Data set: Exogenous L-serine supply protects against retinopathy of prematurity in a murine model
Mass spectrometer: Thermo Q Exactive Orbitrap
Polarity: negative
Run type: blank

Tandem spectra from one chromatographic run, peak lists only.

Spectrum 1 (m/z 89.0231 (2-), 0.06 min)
62.0571 = 7, 62.1845 = 6, 62.7351 = 6, 64.1151 = 8, 64.6829 = 5,
69.8998 = 7, 78.3329 = 7, 78.3663 = 13, 83.3993 = 6, 84.3036 = 6,
84.4672 = 8, 86.1907 = 6, 89.0232 = 100, 95.9689 = 6, 99.4113 = 7,
102.1926 = 7

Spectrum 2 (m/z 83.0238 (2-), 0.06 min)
54.6155 = 4, 56.0723 = 5, 59.9542 = 5, 60.3704 = 4, 61.1844 = 6,
62.0589 = 7, 62.3190 = 5, 62.7352 = 5, 69.9001 = 8, 77.0016 = 4,
83.0239 = 100, 85.3175 = 5, 88.4653 = 5, 92.4461 = 4

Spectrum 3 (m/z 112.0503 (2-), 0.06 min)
60.3393 = 4, 60.7286 = 4, 61.1207 = 3, 64.2551 = 4, 65.5332 = 4,
78.3617 = 4, 78.3663 = 6, 84.4688 = 5, 86.4082 = 3, 87.5244 = 4,
88.4645 = 4, 91.0223 = 3, 91.3575 = 3, 100.6547 = 5, 107.8075 = 3,
112.0504 = 100

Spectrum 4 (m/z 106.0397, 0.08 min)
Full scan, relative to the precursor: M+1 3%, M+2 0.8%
61.9364 = 9, 62.0590 = 10, 64.0181 = 13, 65.0134 = 14, 69.9276 = 10,
86.9602 = 7, 106.0399 = 100

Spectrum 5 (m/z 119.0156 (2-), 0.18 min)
53.8324 = 5, 55.2851 = 4, 60.9740 = 11, 60.9890 = 4, 61.5141 = 5,
61.5172 = 5, 63.5526 = 5, 66.5808 = 4, 67.9445 = 4, 76.9688 = 68,
78.3653 = 6, 81.1426 = 4, 84.4681 = 8, 88.2034 = 4, 88.4691 = 5,
91.6641 = 4, 94.9794 = 56, 96.7762 = 5, 100.2311 = 4, 119.0157 = 100

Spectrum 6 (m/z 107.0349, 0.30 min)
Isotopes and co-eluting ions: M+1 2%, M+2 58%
54.0524 = 2, 61.9154 = 3, 62.0588 = 3, 65.0133 = 100, 66.0085 = 12,
76.9002 = 2, 107.0352 = 68

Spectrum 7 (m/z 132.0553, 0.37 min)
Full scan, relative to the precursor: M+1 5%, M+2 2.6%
51.9435 = 11, 62.0584 = 13, 64.0181 = 13, 65.0132 = 20, 67.0290 = 76,
69.0341 = 10, 69.9021 = 14, 81.0446 = 25, 91.0289 = 97, 105.0443 = 26,
132.0552 = 100

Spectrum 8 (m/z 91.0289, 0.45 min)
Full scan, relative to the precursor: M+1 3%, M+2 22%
50.0025 = 55, 62.0582 = 10, 63.9735 = 10, 64.0179 = 13, 69.8991 = 13,
76.8988 = 10, 91.0290 = 100

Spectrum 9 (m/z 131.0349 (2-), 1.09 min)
53.4682 = 8, 61.2509 = 8, 61.5161 = 11, 62.0579 = 11, 62.1834 = 8,
62.3204 = 8, 62.7123 = 7, 62.8624 = 10, 63.8318 = 7, 65.0134 = 35,
69.8995 = 8, 71.8842 = 7, 75.8913 = 7, 78.3337 = 9, 84.4669 = 14,
88.4642 = 7, 89.0134 = 62, 90.0087 = 12, 91.8162 = 7, 93.9264 = 6,
112.0399 = 6, 131.0349 = 100

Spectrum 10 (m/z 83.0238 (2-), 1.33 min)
54.1990 = 4, 58.3792 = 4, 61.2513 = 4, 61.3814 = 5, 61.3847 = 6,
61.9166 = 4, 62.0588 = 5, 62.5897 = 4, 62.8628 = 3, 63.1377 = 4,
64.1130 = 4, 76.9596 = 4, 78.3657 = 6, 80.5462 = 4, 83.0238 = 100,
88.4655 = 7, 96.8618 = 4

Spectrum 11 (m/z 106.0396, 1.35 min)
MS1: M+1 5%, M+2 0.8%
62.0589 = 2, 64.0180 = 19, 65.0132 = 24, 69.8997 = 1, 106.0397 = 100

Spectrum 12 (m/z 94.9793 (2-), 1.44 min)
76.9688 = 94, 94.9794 = 100

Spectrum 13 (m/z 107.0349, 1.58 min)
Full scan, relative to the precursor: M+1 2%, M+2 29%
65.0132 = 100, 66.0085 = 11, 107.0351 = 74

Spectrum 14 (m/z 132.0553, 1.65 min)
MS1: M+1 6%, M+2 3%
59.0727 = 20, 59.9458 = 18, 61.9374 = 20, 64.0179 = 21, 65.0133 = 33,
67.0289 = 98, 69.8989 = 23, 81.0445 = 29, 84.0318 = 22, 91.0289 = 94,
105.0444 = 38, 132.0552 = 100

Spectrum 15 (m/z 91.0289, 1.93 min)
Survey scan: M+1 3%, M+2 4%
50.0023 = 55, 58.9236 = 11, 61.9352 = 13, 62.0591 = 20, 91.0289 = 100

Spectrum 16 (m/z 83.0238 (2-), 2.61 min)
52.5302 = 3, 60.4689 = 5, 61.0286 = 4, 62.0586 = 4, 62.3206 = 5,
62.7258 = 6, 67.0258 = 3, 67.3342 = 4, 69.9013 = 6, 70.4018 = 3,
78.3672 = 7, 83.0238 = 100, 88.4696 = 6

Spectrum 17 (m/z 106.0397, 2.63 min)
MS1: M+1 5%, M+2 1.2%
61.9374 = 1, 62.0585 = 1, 64.0181 = 17, 65.0133 = 22, 66.8829 = 1,
69.8994 = 1, 106.0398 = 100

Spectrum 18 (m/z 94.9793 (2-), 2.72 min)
76.9688 = 93, 94.9793 = 100

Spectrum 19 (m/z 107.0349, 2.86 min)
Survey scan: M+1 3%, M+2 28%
65.0132 = 100, 66.0084 = 13, 107.0351 = 67

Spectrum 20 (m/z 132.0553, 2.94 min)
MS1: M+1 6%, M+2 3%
60.9902 = 22, 61.9363 = 24, 62.0581 = 21, 65.0135 = 22, 67.0287 = 94,
69.9008 = 32, 81.0446 = 28, 91.0290 = 100, 105.0446 = 29, 132.0556 = 97

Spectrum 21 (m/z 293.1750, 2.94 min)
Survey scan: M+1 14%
62.0590 = 5, 66.8827 = 6, 71.0127 = 8, 134.0102 = 5, 148.0519 = 14,
193.1592 = 11, 205.1231 = 17, 220.1457 = 39, 221.1540 = 86, 236.1050 = 100,
293.1754 = 34

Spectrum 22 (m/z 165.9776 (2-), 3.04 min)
57.9744 = 13, 60.7272 = 1, 62.0562 = 1, 62.5908 = 1, 63.8324 = 1,
64.1137 = 1, 64.5396 = 1, 68.5856 = 1, 69.9005 = 1, 78.3352 = 1,
78.3671 = 1, 84.4682 = 1, 84.6670 = 1, 99.6829 = 1, 101.1109 = 1,
102.0334 = 2, 111.0269 = 1, 129.5919 = 1, 132.8635 = 1, 134.0055 = 18,
157.2808 = 1, 165.9778 = 100

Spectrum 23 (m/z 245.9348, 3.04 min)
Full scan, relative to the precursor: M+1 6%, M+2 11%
57.9744 = 5, 134.0058 = 15, 165.9779 = 100

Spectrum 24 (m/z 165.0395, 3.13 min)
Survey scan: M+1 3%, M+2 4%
62.0566 = 2, 69.8995 = 3, 74.9896 = 13, 82.0398 = 6, 91.0209 = 5,
93.0001 = 17, 134.0078 = 2, 149.0084 = 100, 165.0397 = 29

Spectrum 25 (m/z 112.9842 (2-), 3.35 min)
57.7726 = 2, 58.3295 = 2, 60.5329 = 3, 61.6469 = 3, 62.1850 = 3,
62.2515 = 2, 62.7140 = 2, 64.3976 = 2, 64.5381 = 2, 68.9945 = 100,
78.3340 = 2, 78.3639 = 4, 84.5637 = 2, 88.4656 = 4, 89.1194 = 2,
112.9839 = 2

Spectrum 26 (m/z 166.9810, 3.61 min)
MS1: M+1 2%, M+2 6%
57.9745 = 14, 58.0726 = 2, 58.9741 = 2, 60.0829 = 2, 61.9155 = 2,
61.9350 = 2, 64.9693 = 2, 69.9016 = 2, 85.9685 = 2, 88.8876 = 2,
134.0065 = 3, 135.0097 = 17, 148.9723 = 2, 166.9811 = 100

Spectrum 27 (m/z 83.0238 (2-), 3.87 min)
51.7282 = 3, 57.7220 = 3, 60.8577 = 4, 62.0575 = 4, 62.3178 = 4,
63.9731 = 4, 69.8762 = 3, 75.6835 = 3, 78.0294 = 3, 78.3671 = 5,
80.8268 = 4, 83.0238 = 100, 86.8509 = 3, 88.4660 = 5, 91.9745 = 3,
92.4110 = 3, 96.7431 = 3, 97.7970 = 4

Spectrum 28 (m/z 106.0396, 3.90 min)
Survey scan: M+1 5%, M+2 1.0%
62.0573 = 1, 63.9635 = 1, 64.0180 = 22, 65.0133 = 24, 69.0260 = 1,
69.8994 = 1, 79.0284 = 1, 106.0398 = 100

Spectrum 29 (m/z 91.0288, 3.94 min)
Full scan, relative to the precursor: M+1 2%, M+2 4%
50.0023 = 31, 57.9638 = 7, 59.0715 = 8, 59.9660 = 14, 61.9359 = 8,
62.0576 = 12, 66.8805 = 9, 69.8991 = 7, 74.9895 = 88, 75.9608 = 32,
76.0522 = 8, 91.0287 = 100

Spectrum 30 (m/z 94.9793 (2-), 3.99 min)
62.5894 = 2, 76.9688 = 100, 94.9793 = 98

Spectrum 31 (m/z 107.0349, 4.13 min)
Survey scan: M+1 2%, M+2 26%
65.0133 = 100, 66.0086 = 10, 107.0351 = 75

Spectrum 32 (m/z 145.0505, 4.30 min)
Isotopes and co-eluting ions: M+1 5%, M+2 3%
51.9900 = 18, 58.0864 = 19, 60.9893 = 34, 62.0577 = 25, 69.9020 = 24,
118.0395 = 100, 134.0155 = 19, 145.0505 = 53

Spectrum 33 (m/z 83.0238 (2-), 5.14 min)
50.5429 = 4, 58.8482 = 4, 60.3404 = 5, 60.4677 = 4, 61.5146 = 5,
62.0571 = 8, 62.7275 = 5, 63.5530 = 6, 72.1322 = 4, 78.3649 = 8,
79.3641 = 5, 81.1432 = 4, 83.0238 = 100, 85.5764 = 4, 88.4645 = 5,
95.5143 = 6

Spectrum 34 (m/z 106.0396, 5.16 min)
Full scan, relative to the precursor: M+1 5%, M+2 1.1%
59.8904 = 1, 64.0180 = 19, 65.0132 = 22, 106.0398 = 100

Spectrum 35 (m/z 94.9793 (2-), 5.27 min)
76.9688 = 99, 84.4668 = 2, 94.9793 = 100

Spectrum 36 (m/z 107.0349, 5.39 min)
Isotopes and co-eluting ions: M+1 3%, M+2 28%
65.0132 = 100, 66.0085 = 12, 107.0351 = 65

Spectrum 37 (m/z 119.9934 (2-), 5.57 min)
61.5149 = 5, 61.9342 = 5, 62.3201 = 5, 63.5536 = 5, 63.9611 = 9,
65.0135 = 5, 69.8748 = 5, 69.8992 = 7, 76.9513 = 26, 78.3643 = 11,
78.4261 = 5, 83.1914 = 5, 84.4642 = 6, 88.4652 = 9, 92.6877 = 5,
100.6527 = 6, 119.9934 = 100, 136.4830 = 4

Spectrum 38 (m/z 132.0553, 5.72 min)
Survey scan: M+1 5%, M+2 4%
59.9550 = 25, 61.9154 = 31, 65.0131 = 29, 67.0291 = 100, 69.8956 = 17,
69.9013 = 27, 80.9434 = 22, 81.0447 = 22, 91.0288 = 82, 93.9320 = 25,
105.0444 = 24, 132.0551 = 96

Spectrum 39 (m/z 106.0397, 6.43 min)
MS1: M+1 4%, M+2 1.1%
60.9877 = 1, 62.0567 = 2, 64.0180 = 22, 65.0132 = 24, 69.8981 = 2,
106.0398 = 100

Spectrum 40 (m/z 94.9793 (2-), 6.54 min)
76.9688 = 96, 79.9562 = 2, 94.9793 = 100

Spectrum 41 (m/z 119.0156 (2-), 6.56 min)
54.3325 = 4, 55.0479 = 5, 59.3106 = 5, 60.9738 = 13, 60.9877 = 6,
61.1860 = 5, 61.9342 = 5, 62.1852 = 5, 63.2757 = 5, 64.1133 = 6,
66.3558 = 4, 66.7305 = 5, 76.9688 = 77, 78.3644 = 11, 90.5247 = 5,
94.9793 = 72, 100.6560 = 6, 101.0052 = 6, 116.9997 = 6, 119.0157 = 100,
134.0095 = 5

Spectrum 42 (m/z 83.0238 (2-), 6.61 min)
50.4764 = 7, 51.6249 = 8, 53.0310 = 6, 55.4964 = 7, 60.8587 = 7,
62.0563 = 9, 62.9315 = 9, 63.0007 = 11, 63.4132 = 6, 66.7903 = 7,
67.9446 = 10, 69.8996 = 7, 78.3642 = 8, 78.3687 = 6, 78.3962 = 6,
83.0238 = 100, 88.4705 = 8

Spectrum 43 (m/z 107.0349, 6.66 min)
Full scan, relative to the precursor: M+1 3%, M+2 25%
62.0582 = 2, 65.0133 = 100, 66.0086 = 11, 69.9000 = 2, 107.0351 = 85

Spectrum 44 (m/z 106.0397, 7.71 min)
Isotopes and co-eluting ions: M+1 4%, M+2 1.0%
61.9334 = 3, 62.0549 = 3, 64.0181 = 19, 65.0134 = 17, 106.0398 = 100

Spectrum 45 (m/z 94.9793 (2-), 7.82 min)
61.2513 = 2, 76.9688 = 100, 94.9793 = 100

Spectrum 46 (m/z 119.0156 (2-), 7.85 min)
55.8415 = 4, 58.5759 = 6, 59.2239 = 5, 60.2103 = 6, 60.3410 = 5,
60.9739 = 12, 62.0543 = 8, 62.2532 = 4, 64.5404 = 6, 69.9005 = 5,
76.9688 = 86, 78.3624 = 6, 78.3667 = 8, 84.4653 = 6, 88.4638 = 6,
92.4480 = 5, 94.9793 = 74, 101.0052 = 10, 115.5454 = 5, 119.0157 = 100,
134.0045 = 5, 137.0256 = 7

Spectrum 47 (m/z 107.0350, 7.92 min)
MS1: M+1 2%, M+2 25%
65.0133 = 100, 66.0085 = 12, 69.8988 = 4, 84.8851 = 4, 107.0352 = 68

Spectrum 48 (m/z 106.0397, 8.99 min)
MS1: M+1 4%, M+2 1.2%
59.9542 = 8, 61.9145 = 6, 62.0542 = 9, 64.0179 = 21, 65.0132 = 26,
106.0399 = 100

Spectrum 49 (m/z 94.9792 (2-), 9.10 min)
76.9687 = 100, 94.9793 = 96

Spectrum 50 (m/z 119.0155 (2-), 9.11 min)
54.7537 = 5, 59.3222 = 5, 60.5979 = 6, 60.9740 = 16, 61.7814 = 7,
62.0531 = 6, 65.4349 = 5, 69.8739 = 6, 71.7687 = 4, 75.9610 = 6,
76.9688 = 97, 78.3658 = 8, 84.4638 = 8, 88.4310 = 7, 88.4671 = 8,
94.9793 = 82, 99.9344 = 4, 100.6546 = 5, 101.0054 = 5, 117.3043 = 6,
119.0157 = 100, 137.0262 = 6

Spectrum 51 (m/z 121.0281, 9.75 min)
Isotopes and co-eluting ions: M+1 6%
62.0524 = 39, 75.9798 = 19, 121.0281 = 100

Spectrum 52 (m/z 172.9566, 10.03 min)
76.9687 = 6, 94.9791 = 4, 154.9462 = 100, 172.9568 = 29

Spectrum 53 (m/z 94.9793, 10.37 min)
76.9688 = 100, 94.9793 = 100

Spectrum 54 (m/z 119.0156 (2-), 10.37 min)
60.4678 = 7, 60.7292 = 7, 60.9739 = 17, 60.9889 = 6, 62.0532 = 7,
62.1836 = 6, 63.8345 = 6, 64.2559 = 6, 66.6805 = 6, 75.9609 = 7,
76.9687 = 90, 78.3654 = 9, 84.4592 = 7, 86.1878 = 6, 87.6711 = 5,
88.4664 = 8, 92.9990 = 6, 94.9793 = 73, 101.0050 = 11, 117.0008 = 6,
119.0157 = 100, 137.0267 = 6

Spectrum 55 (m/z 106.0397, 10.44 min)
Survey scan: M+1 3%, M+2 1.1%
60.9888 = 20, 61.9314 = 25, 62.0557 = 21, 64.0180 = 25, 69.8978 = 24,
106.0397 = 100

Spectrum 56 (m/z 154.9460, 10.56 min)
59.9560 = 2, 62.0525 = 2, 67.0292 = 1, 69.9005 = 2, 87.0726 = 1,
134.0080 = 2, 154.9461 = 100

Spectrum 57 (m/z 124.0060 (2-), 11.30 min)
55.9569 = 3, 58.5761 = 3, 59.1972 = 3, 60.7283 = 4, 62.3200 = 3,
64.5398 = 3, 67.6382 = 3, 69.3520 = 3, 69.8985 = 3, 69.9021 = 3,
76.7125 = 3, 78.3668 = 5, 79.9562 = 100, 84.4644 = 4, 88.4289 = 3,
88.4677 = 4, 112.7663 = 3, 124.0061 = 67, 134.0093 = 4

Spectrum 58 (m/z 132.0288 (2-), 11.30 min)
50.1796 = 9, 59.3213 = 10, 62.0519 = 13, 62.7368 = 9, 63.2768 = 17,
63.9734 = 9, 67.1175 = 9, 67.6387 = 10, 69.9007 = 15, 71.0128 = 14,
72.6547 = 9, 78.3661 = 19, 88.0391 = 100, 88.4678 = 18, 91.9802 = 9,
100.6557 = 12, 105.9183 = 9, 115.0026 = 23, 115.5481 = 9, 126.2504 = 11,
127.8171 = 9, 132.0291 = 34

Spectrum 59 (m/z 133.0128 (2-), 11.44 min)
52.9528 = 14, 59.3213 = 13, 61.9139 = 16, 61.9820 = 13, 62.0530 = 22,
62.1851 = 21, 67.0307 = 18, 71.0125 = 67, 72.9920 = 15, 78.3334 = 15,
78.3612 = 14, 78.3668 = 19, 84.4567 = 17, 84.4619 = 25, 88.4631 = 15,
89.0230 = 14, 91.7186 = 16, 115.0022 = 100, 121.9887 = 15, 133.0127 = 33

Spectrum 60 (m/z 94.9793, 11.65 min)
76.9688 = 95, 94.9794 = 100
